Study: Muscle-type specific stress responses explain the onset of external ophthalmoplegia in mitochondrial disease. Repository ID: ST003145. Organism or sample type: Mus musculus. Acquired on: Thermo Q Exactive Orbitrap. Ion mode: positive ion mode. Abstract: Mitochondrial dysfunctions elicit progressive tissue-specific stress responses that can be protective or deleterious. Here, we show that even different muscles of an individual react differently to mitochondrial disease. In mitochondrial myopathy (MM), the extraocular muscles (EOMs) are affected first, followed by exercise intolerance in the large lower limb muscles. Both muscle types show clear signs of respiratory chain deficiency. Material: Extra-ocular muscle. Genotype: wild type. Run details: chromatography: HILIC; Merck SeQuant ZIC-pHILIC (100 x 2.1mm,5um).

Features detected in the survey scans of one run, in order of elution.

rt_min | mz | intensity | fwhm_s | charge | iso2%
14.14 | 474.849 | 2.3e5 | 35 | - | -
14.14 | 118.082 | 1.3e5 | 25 | - | -
14.16 | 282.840 | 2.6e6 | 33 | - | -
14.16 | 322.832 | 1.6e6 | 33 | - | -
14.16 | 216.868 | 1.4e6 | 33 | - | -
14.16 | 202.892 | 7.7e5 | 36 | - | -
14.16 | 284.838 | 5.6e5 | 32 | - | -
14.16 | 388.803 | 4.8e5 | 33 | - | -
14.16 | 574.805 | 4.2e5 | 34 | - | -
14.16 | 218.866 | 3.5e5 | 28 | - | -
14.16 | 258.852 | 3.5e5 | 45 | - | -
14.16 | 144.923 | 3.2e5 | 21 | - | -
14.16 | 390.866 | 2.7e5 | 34 | - | -
14.16 | 490.823 | 1.9e5 | 28 | - | -
14.16 | 274.826 | 1.7e5 | 32 | - | -
14.16 | 164.898 | 1.6e5 | 32 | - | -
14.16 | 346.838 | 1.5e5 | 27 | - | -
14.18 | 79.990 | 8.4e5 | 33 | - | -
14.18 | 344.840 | 6.5e5 | 29 | - | -
14.18 | 366.822 | 4.9e5 | 32 | - | -
14.18 | 138.919 | 3.3e5 | 34 | - | -
14.18 | 236.870 | 3.0e5 | 39 | - | -
14.18 | 300.811 | 2.8e5 | 25 | - | -
14.18 | 202.918 | 1.4e5 | 45 | - | -
14.18 | 276.831 | 1.4e5 | 25 | - | -
14.20 | 234.834 | 1.9e5 | 34 | - | -
14.20 | 232.842 | 1.4e5 | 27 | - | -
14.20 | 612.760 | 1.2e5 | 20 | - | -
14.22 | 178.873 | 1.5e6 | 32 | - | -
14.22 | 338.806 | 4.8e5 | 27 | - | -
14.22 | 382.796 | 2.3e5 | 26 | - | -
14.22 | 512.805 | 2.1e5 | 33 | - | -
14.22 | 590.779 | 2.0e5 | 33 | - | -
14.22 | 240.886 | 1.8e5 | 29 | - | -
14.22 | 262.856 | 1.4e5 | 28 | - | -
14.24 | 196.878 | 6.9e5 | 42 | - | -
14.24 | 260.858 | 5.8e5 | 26 | - | -
14.24 | 174.896 | 2.7e5 | 40 | - | -
14.24 | 144.934 | 2.4e5 | 19 | - | -
14.24 | 360.814 | 2.0e5 | 20 | - | -
